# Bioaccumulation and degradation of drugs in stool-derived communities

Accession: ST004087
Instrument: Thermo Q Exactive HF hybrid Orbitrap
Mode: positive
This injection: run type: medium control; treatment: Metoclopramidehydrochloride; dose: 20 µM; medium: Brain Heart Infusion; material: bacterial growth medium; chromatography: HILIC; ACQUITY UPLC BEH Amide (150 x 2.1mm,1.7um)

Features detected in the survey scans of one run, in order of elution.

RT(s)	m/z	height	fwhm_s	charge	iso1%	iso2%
167	487.216	1.5e6	2	-	-	-
167	303.145	8.7e5	2	-	-	-
167	499.259	7.7e5	2	2	61	-
167	230.186	4.3e6	2	-	-	-
167	340.198	4.2e6	3	1	15	-
167	502.251	1.6e6	2	-	-	-
167	361.198	1.4e6	3	-	-	-
167	345.177	1.2e6	3	-	-	-
167	423.260	1.1e6	3	-	-	-
167	408.198	8.4e5	5	-	-	-
167	693.249	8.2e5	2	-	-	-
167	467.262	7.1e5	3	-	-	-
167	333.166	6.8e5	3	-	-	-
167	368.146	5.5e5	2	-	-	-
167	241.129	5.4e5	4	-	-	-
167	129.139	5.3e5	2	-	-	-
167	228.663	4.1e5	2	-	-	-
167	79.022	4.5e6	12	-	-	-
167	184.073	3.6e6	2	-	-	-
167	389.203	2.8e6	2	-	-	-
167	656.380	2.8e6	3	1	46	-
167	263.106	2.6e6	2	-	-	-
167	125.000	2.3e6	2	-	-	-
167	198.124	1.9e6	2	-	-	-
167	519.230	1.9e6	2	-	-	-
167	612.301	1.4e6	2	-	-	-
167	328.694	1.4e6	3	2	57	-
167	64.778	1.4e6	2	-	-	-
167	265.085	1.2e6	3	-	-	-
167	64.779	1.0e6	2	-	-	-
167	327.166	8.2e5	6	-	-	-
167	454.193	7.1e5	2	-	-	-
167	523.226	6.8e5	2	-	-	-
167	136.062	5.4e5	13	-	-	-
167	390.752	5.3e5	2	-	-	-
167	182.985	5.1e5	17	-	-	-
167	259.036	5.1e5	2	-	-	-
167	71.074	4.9e5	1	-	-	-
168	545.308	2.2e6	2	1	36	-
168	477.219	2.2e6	3	-	-	-
168	259.276	1.6e6	2	-	-	-
168	256.953	1.5e6	2	-	-	-
168	438.254	8.0e5	5	-	-	-
168	573.288	7.6e5	3	-	-	-
168	98.985	7.3e5	2	-	-	-
168	338.183	4.6e5	3	-	-	-
168	252.171	2.1e6	3	-	-	-
168	329.182	2.0e6	3	-	-	-
168	780.497	1.0e6	2	-	-	-
168	650.367	9.8e5	1	-	-	-
168	61.032	9.6e5	2	-	-	-
168	360.269	8.6e5	5	-	-	-
168	608.296	8.5e5	2	-	-	-
168	440.225	8.4e5	3	-	-	-
168	433.193	8.0e5	3	-	-	-
168	424.219	7.3e5	3	-	-	-
168	61.033	7.1e5	2	-	-	-
168	423.235	6.8e5	8	-	-	-
168	303.155	6.4e5	2	-	-	-
168	449.224	5.4e5	1	-	-	-
168	126.055	3.4e5	16	-	-	-
168	333.192	3.1e6	2	1	18	-
168	109.069	2.7e6	2	-	-	-
168	325.043	2.3e6	2	-	-	-
168	227.103	1.2e6	3	-	-	-
168	83.061	1.2e6	2	-	-	-
168	239.139	1.0e6	3	-	-	-
168	292.150	8.4e5	2	-	-	-
168	297.108	8.3e5	2	-	-	-
168	598.393	7.3e5	2	-	-	-
168	394.128	6.8e5	3	-	-	-
168	261.194	6.4e5	3	-	-	-
168	63.203	6.3e5	1	-	-	-
168	342.070	5.7e5	1	-	-	-
168	457.240	4.2e5	9	-	-	-
168	656.324	4.0e5	3	-	-	-
169	319.140	3.0e6	2	-	-	-
169	362.156	2.6e6	3	-	-	-
169	588.299	2.4e6	2	-	-	-
169	199.083	1.6e6	1	-	-	-
169	192.087	1.4e6	3	-	-	-
169	274.140	1.4e6	5	-	-	-
169	390.198	1.1e6	1	-	-	-
169	531.278	1.0e6	3	-	-	-
169	606.262	8.7e5	3	-	-	-
169	359.156	8.4e5	2	-	-	-
169	415.227	7.7e5	2	-	-	-
169	226.155	7.7e5	3	-	-	-
169	387.199	7.5e5	1	-	-	-
169	65.049	7.5e5	5	-	-	-
169	239.150	7.4e5	3	-	-	-
169	660.321	7.1e5	2	-	-	-
169	460.313	6.7e5	8	-	-	-
169	72.050	6.3e5	5	-	-	-
169	377.203	6.0e5	1	-	-	-
169	442.277	6.0e5	7	-	-	-
169	483.257	6.0e5	2	-	-	-
169	391.182	5.9e5	8	-	-	-
169	65.050	5.9e5	3	-	-	-
169	504.230	5.7e5	2	-	-	-
169	245.126	5.7e5	2	-	-	-
169	367.172	5.2e5	3	-	-	-
169	72.051	5.1e5	5	-	-	-
169	142.207	4.2e5	2	-	-	-
169	239.114	4.1e5	3	-	-	-
169	287.135	4.0e5	2	-	-	-
169	456.293	3.6e5	4	-	-	-
169	116.034	4.7e6	2	-	-	-
169	631.323	4.2e6	2	1	35	-
169	385.129	2.7e6	2	-	-	-
169	151.079	2.5e6	2	-	-	-
169	620.277	2.0e6	2	-	-	-
169	302.135	1.8e6	2	-	-	-
169	248.124	1.3e6	3	-	-	-
169	436.240	1.3e6	3	-	-	-
169	398.204	1.2e6	3	-	-	-
169	131.034	1.0e6	2	-	-	-
169	155.043	9.4e5	2	-	-	-
169	98.024	7.5e5	2	-	-	-
169	70.029	7.2e5	2	-	-	-
169	74.024	7.1e5	1	-	-	-
169	430.277	6.0e5	5	-	-	-
169	156.077	4.7e5	3	-	-	-
169	343.161	4.3e5	2	-	-	-
169	132.105	3.5e5	3	-	-	-
170	188.176	4.0e6	2	1	11	-
170	389.251	2.9e6	3	1	22	-
170	201.087	2.6e6	2	-	-	-
170	678.321	1.9e6	2	1	31	-
170	275.125	1.8e6	2	-	-	-
170	149.058	1.4e6	2	-	-	-
170	162.076	1.4e6	3	-	-	-
170	453.246	1.3e6	4	-	-	-
170	393.224	1.2e6	2	-	-	-
170	189.087	1.2e6	2	-	-	-
170	289.151	1.0e6	4	-	-	-
170	370.209	9.0e5	6	-	-	-
170	599.857	7.8e5	2	-	-	-
170	412.219	7.3e5	4	-	-	-
170	134.058	6.9e5	2	-	-	-
170	299.100	6.8e5	2	-	-	-
170	346.161	6.5e5	3	-	-	-
170	256.166	4.9e5	1	-	-	-
170	359.240	3.9e6	5	1	14	-
170	238.155	2.9e6	2	1	15	-
170	566.293	2.2e6	2	1	35	-
170	283.650	1.9e6	2	-	-	-
170	428.287	1.7e6	4	1	23	-
170	343.172	1.6e6	2	-	-	-
170	379.209	1.5e6	3	-	-	-
170	402.271	1.1e6	4	-	-	-
170	419.177	9.6e5	2	-	-	-
170	354.213	9.5e5	2	-	-	-
170	332.238	8.9e5	6	-	-	-
170	371.240	8.1e5	4	-	-	-
170	377.222	6.6e5	2	-	-	-
170	388.219	6.0e5	3	-	-	-
170	186.124	5.1e5	2	-	-	-
170	476.235	4.3e5	6	-	-	-
170	114.066	3.8e5	7	-	-	-
170	203.139	4.0e6	2	-	-	-
170	301.151	3.0e6	2	-	-	-
170	282.118	2.5e6	4	-	-	-
170	204.098	2.4e6	2	-	-	-
170	364.154	2.0e6	2	-	-	-
170	131.129	2.0e6	2	-	-	-
170	415.194	1.7e6	2	-	-	-
170	447.228	1.5e6	2	2	38	-
170	212.139	1.4e6	2	-	-	-
170	373.256	1.3e6	2	-	-	-
170	408.234	1.3e6	3	-	-	-
170	359.192	1.0e6	2	-	-	-
170	312.167	8.9e5	3	-	-	-
170	228.171	7.9e5	2	-	-	-
170	649.863	7.3e5	2	-	-	-
170	254.150	6.8e5	3	-	-	-
170	99.303	5.2e5	2	-	-	-
170	189.123	4.8e5	3	-	-	-
170	488.307	4.5e5	7	-	-	-
170	551.293	4.4e5	2	-	-	-
170	422.240	4.1e5	2	-	-	-
170	329.193	4.1e5	2	-	-	-
171	326.182	4.4e6	2	1	14	-
171	274.212	3.0e6	2	1	14	-
171	454.302	2.9e6	3	1	25	-
171	713.419	2.7e6	2	1	38	-
171	458.224	2.6e6	3	1	20	-
171	118.065	1.7e6	35	-	-	-
171	511.251	1.4e6	3	1	29	-
171	198.053	1.3e6	2	-	-	-
171	533.267	8.4e5	2	-	-	-
171	365.218	7.3e5	3	-	-	-
171	374.203	6.9e5	3	-	-	-
171	432.282	5.4e5	5	-	-	-
171	427.230	5.2e5	4	-	-	-
171	264.169	4.8e5	3	-	-	-
171	458.297	4.6e5	5	-	-	-
171	272.124	4.0e5	2	-	-	-
171	590.282	3.3e5	3	-	-	-
171	552.230	4.7e6	2	1	25	-
